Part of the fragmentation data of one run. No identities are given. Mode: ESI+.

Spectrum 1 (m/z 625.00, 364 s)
601.1888 100
389.2509 62
602.1926 30
390.2541 12
135.0809 11
112.1123 10
222.1280 10
256.2055 8
254.1906 7
240.1751 6

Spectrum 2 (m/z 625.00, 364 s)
601.1895 100
389.2513 53
602.1932 29
222.1284 13
112.1123 10
390.2547 9
254.1910 9
135.0808 7
256.2061 7
240.1753 7

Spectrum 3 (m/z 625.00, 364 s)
601.1896 100
389.2512 55
602.1929 29
222.1280 17
254.1911 13
112.1127 13
390.2546 11
240.1752 9
256.2057 8
244.2068 7

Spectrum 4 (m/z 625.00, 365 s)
601.1896 100
389.2513 86
602.1936 29
222.1284 29
254.1911 22
112.1125 21
390.2547 18
240.1749 17
256.2056 15
244.2065 12

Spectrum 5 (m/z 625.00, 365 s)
389.2508 100
601.1896 59
222.1282 41
112.1123 29
254.1916 24
240.1749 24
390.2544 20
256.2065 19
258.2218 17
244.2066 16

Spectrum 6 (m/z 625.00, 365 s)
389.2509 100
222.1284 59
112.1126 32
240.1750 25
601.1906 25
256.2066 23
254.1911 19
258.2222 19
390.2540 18
244.2061 17

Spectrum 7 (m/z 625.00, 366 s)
389.2509 100
222.1284 93
112.1123 42
256.2060 29
240.1749 28
445.2199 27
244.2062 25
258.2216 24
423.3622 21
252.1749 20

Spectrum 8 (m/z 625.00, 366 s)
222.1284 100
389.2509 84
445.2199 50
112.1126 45
240.1754 34
256.2069 33
441.2104 26
258.2224 25
244.2063 25
423.3622 24

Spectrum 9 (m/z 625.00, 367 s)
222.1283 100
445.2200 83
389.2507 78
112.1126 54
240.1750 50
441.2097 45
135.0807 36
256.2062 36
244.2062 28
258.2223 27

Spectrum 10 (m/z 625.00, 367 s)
445.2203 100
222.1287 59
240.1753 54
112.1124 51
389.2510 50
135.0809 43
441.2100 41
256.2067 34
258.2220 26
446.2243 25

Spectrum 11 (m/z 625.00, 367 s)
445.2196 100
240.1752 44
112.1125 38
135.0807 38
389.2498 30
222.1286 27
256.2059 26
446.2228 24
441.2106 22
258.2219 19

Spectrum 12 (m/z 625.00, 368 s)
445.2195 100
240.1750 35
112.1122 33
135.0808 29
446.2233 24
256.2061 22
389.2506 18
607.3281 17
258.2215 16
461.2074 16

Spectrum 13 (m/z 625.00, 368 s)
445.2195 100
455.3519 57
112.1124 33
240.1755 32
559.2516 30
135.0804 26
446.2236 24
473.3627 22
256.2062 22
607.3296 20

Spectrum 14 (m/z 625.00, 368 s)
455.3517 100
445.2199 61
559.2516 46
473.3621 42
456.3551 31
437.3411 25
112.1122 23
240.1751 23
256.2058 16
560.2543 15

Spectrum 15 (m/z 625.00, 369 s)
455.3520 100
559.2517 46
473.3625 41
456.3554 31
437.3415 25
445.2198 22
112.1125 16
240.1753 16
560.2554 14
474.3659 13

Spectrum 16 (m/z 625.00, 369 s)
455.3517 100
559.2512 59
473.3621 44
456.3552 31
437.3409 26
560.2545 18
112.1125 16
240.1755 16
474.3659 13
613.3731 11

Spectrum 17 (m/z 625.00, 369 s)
455.3516 100
559.2513 92
473.3625 40
456.3549 29
437.3410 29
560.2540 27
240.1749 19
112.1126 19
258.2217 12
474.3653 12

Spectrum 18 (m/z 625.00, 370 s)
559.2510 100
455.3517 55
560.2545 31
473.3622 20
437.3411 18
456.3545 16
112.1122 16
240.1749 14
258.2218 11
242.1920 10

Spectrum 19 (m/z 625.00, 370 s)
559.2513 100
560.2544 30
455.3516 22
112.1126 12
575.2254 10
242.1919 10
437.3411 9
240.1755 8
258.2218 8
473.3620 7

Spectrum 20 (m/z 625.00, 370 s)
559.2509 100
560.2540 30
575.2255 10
112.1124 10
455.3517 9
242.1921 9
561.2573 7
258.2215 7
254.1900 5
240.1748 5

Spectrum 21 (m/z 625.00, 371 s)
559.2511 100
560.2542 29
112.1122 11
575.2263 11
242.1916 8
258.2212 8
254.1905 6
561.2571 6
240.1743 5
135.0808 5

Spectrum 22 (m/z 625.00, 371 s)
559.2515 100
560.2543 28
112.1125 17
258.2219 12
575.2272 11
254.1909 10
242.1918 10
135.0808 8
515.2267 8
240.1749 7

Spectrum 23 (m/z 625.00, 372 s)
559.2512 100
112.1125 32
560.2549 29
258.2219 25
254.1911 21
515.2253 21
135.0810 18
242.1914 17
256.2059 14
240.1740 13

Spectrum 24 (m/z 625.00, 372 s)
559.2517 100
112.1124 76
258.2213 64
515.2258 62
381.1319 54
254.1911 51
135.0808 41
242.1917 40
240.1744 34
256.2063 32

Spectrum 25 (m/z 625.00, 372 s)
381.1311 100
112.1123 79
515.2260 73
258.2219 64
329.1365 58
91.0544 49
405.1905 45
254.1908 44
242.1915 44
559.2534 40

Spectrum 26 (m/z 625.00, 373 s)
381.1317 100
329.1366 53
112.1124 49
91.0548 45
405.1901 43
258.2218 40
515.2260 37
254.1909 26
240.1747 26
242.1915 26

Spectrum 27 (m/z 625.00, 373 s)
381.1317 100
405.1902 55
329.1366 50
91.0547 40
112.1125 38
258.2224 32
270.2221 23
221.0931 23
382.1353 22
242.1913 22

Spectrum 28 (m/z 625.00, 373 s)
381.1314 100
405.1893 79
329.1367 54
221.0925 42
91.0546 39
112.1123 38
258.2222 31
270.2222 28
430.2342 25
242.1922 22

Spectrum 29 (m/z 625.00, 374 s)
405.1886 100
381.1316 72
329.1365 47
221.0925 42
112.1122 35
270.2216 32
91.0546 32
258.2219 31
430.2337 25
406.1928 22

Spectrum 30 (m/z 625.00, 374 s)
405.1887 100
381.1309 31
329.1369 27
270.2219 25
112.1125 25
258.2219 24
221.0927 23
406.1921 21
254.1910 18
91.0545 17

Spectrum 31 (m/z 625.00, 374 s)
405.1892 100
258.2224 23
406.1931 22
270.2218 21
112.1124 21
517.2414 17
254.1911 17
238.1593 17
329.1366 15
221.0936 12

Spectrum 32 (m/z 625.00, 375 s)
405.1889 100
238.1591 29
258.2221 28
112.1125 25
517.2415 24
406.1933 21
270.2217 19
254.1907 17
252.1748 14
240.1747 11

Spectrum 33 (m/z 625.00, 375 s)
405.1894 100
238.1597 45
258.2224 39
517.2411 34
112.1125 32
222.1280 25
270.2219 24
254.1909 23
252.1750 23
406.1925 20

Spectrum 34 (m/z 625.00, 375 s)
405.1899 100
238.1595 75
222.1289 72
258.2222 69
517.2419 61
112.1125 55
252.1749 44
254.1907 43
242.1917 43
240.1746 39

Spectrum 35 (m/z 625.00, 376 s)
222.1282 100
258.2222 70
254.1906 60
112.1125 59
238.1592 53
517.2407 50
405.1904 48
242.1917 47
240.1749 46
252.1751 45

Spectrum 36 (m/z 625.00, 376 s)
222.1283 100
254.1908 71
258.2220 67
152.1074 62
112.1122 52
252.1761 45
507.2330 43
240.1750 42
242.1915 37
238.1590 37

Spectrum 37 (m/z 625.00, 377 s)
222.1285 100
254.1908 99
152.1073 92
258.2214 74
112.1120 56
507.2329 53
252.1759 50
501.2462 45
292.1884 44
240.1754 44

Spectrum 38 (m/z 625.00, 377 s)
152.1075 100
254.1908 96
222.1283 81
258.2225 79
501.2466 78
477.2221 66
112.1124 61
485.1795 60
252.1762 58
292.1893 49

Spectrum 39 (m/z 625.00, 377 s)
477.2222 100
501.2466 100
254.1906 79
485.1793 78
258.2221 74
152.1072 61
222.1282 56
112.1126 54
353.2295 54
268.2063 44

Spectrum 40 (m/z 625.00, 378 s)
501.2467 100
477.2221 88
353.2303 64
485.1801 58
258.2225 51
265.1183 44
254.1906 43
112.1126 38
268.2063 37
517.2360 37

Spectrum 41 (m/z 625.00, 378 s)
501.2466 100
477.2212 59
353.2293 50
265.1178 43
268.2063 40
615.2779 39
474.2594 36
258.2217 35
517.2365 31
242.1923 31

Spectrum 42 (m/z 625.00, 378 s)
501.2462 100
268.2065 54
353.2290 49
615.2779 43
477.2221 41
265.1176 38
517.2369 35
258.2222 33
461.2153 32
242.1916 31

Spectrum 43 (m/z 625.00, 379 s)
501.2460 100
268.2060 60
353.2292 57
615.2781 54
461.2156 41
517.2389 37
258.2219 36
265.1178 30
242.1922 30
477.2200 26

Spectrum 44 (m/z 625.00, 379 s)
615.2780 100
501.2465 99
353.2297 83
268.2063 67
461.2156 66
258.2220 58
517.2392 40
380.1834 38
242.1917 32
112.1125 31

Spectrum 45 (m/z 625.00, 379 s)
615.2776 100
380.1839 74
353.2295 73
258.2221 56
461.2161 47
501.2462 46
268.2065 34
616.2808 33
369.1954 26
381.1899 25

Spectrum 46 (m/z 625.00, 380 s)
380.1838 100
615.2781 75
353.2295 63
258.2221 43
381.1891 27
461.2150 26
616.2819 26
369.1950 25
254.1915 17
270.2222 15

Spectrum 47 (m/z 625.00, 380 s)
380.1836 100
615.2776 42
353.2295 41
258.2220 28
381.1885 26
369.1948 18
616.2819 14
461.2155 12
254.1911 11
135.0806 11

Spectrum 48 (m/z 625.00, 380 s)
380.1836 100
353.2296 26
381.1878 24
615.2779 20
258.2218 18
369.1955 12
135.0811 11
121.0291 10
259.0978 9
254.1907 9

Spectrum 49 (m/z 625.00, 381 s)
380.1836 100
381.1876 23
353.2292 16
258.2220 15
121.0289 12
135.0808 12
259.0973 10
615.2770 10
358.2013 9
266.1910 8

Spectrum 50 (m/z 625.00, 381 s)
380.1833 100
381.1870 24
121.0290 14
258.2214 14
149.0238 12
135.0809 12
259.0972 11
353.2287 11
358.2011 10
270.2224 9

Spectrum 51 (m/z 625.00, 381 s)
380.1832 100
149.0236 31
381.1877 23
121.0288 22
258.2219 18
395.0734 14
135.0809 13
270.2224 12
254.1906 12
259.0969 11

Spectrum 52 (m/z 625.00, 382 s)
380.1834 100
149.0234 71
395.0733 37
121.0287 36
258.2219 28
381.1874 23
254.1905 20
207.0659 19
270.2216 19
112.1125 19

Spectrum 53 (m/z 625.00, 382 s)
149.0235 100
380.1836 68
395.0733 55
121.0284 49
151.0327 46
258.2217 41
270.2219 31
254.1909 30
112.1124 29
461.2155 28

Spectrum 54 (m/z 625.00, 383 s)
149.0235 100
151.0327 87
258.2220 60
461.2150 60
353.2289 56
244.2065 49
254.1905 45
270.2216 44
395.0741 43
121.0286 42

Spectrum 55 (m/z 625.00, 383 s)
151.0328 100
461.2152 99
258.2219 73
149.0235 68
222.1280 65
353.2289 65
270.2216 54
244.2058 53
254.1906 51
511.1410 50

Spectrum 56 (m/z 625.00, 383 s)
461.2150 100
222.1281 62
151.0330 61
258.2223 55
511.1416 44
270.2220 40
353.2292 36
254.1913 36
244.2065 35
573.2670 35

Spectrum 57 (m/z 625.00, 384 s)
461.2151 100
222.1278 42
258.2220 39
573.2674 32
419.3271 31
236.1442 29
270.2223 27
151.0329 26
462.2187 24
511.1416 23

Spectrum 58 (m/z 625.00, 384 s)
461.2146 100
573.2682 28
258.2220 27
222.1280 25
236.1439 24
462.2182 24
455.2159 23
419.3266 23
270.2218 19
254.1908 17

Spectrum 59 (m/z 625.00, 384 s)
461.2148 100
462.2189 25
455.2158 22
573.2678 21
258.2220 20
236.1441 19
272.2373 16
419.3267 16
270.2219 15
222.1281 13

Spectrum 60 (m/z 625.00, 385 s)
461.2148 100
462.2181 24
272.2374 18
258.2218 15
455.2139 14
573.2666 13
236.1435 11
270.2223 11
252.1753 8
254.1905 8

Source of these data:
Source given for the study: cover crops
Study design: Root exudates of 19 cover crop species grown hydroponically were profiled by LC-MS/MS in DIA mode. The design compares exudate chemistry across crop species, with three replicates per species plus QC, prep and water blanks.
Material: root exudate
Setting: hydroponic
Method: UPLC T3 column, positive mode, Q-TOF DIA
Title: CoverCrop RootExudates LCMS/MS DIA
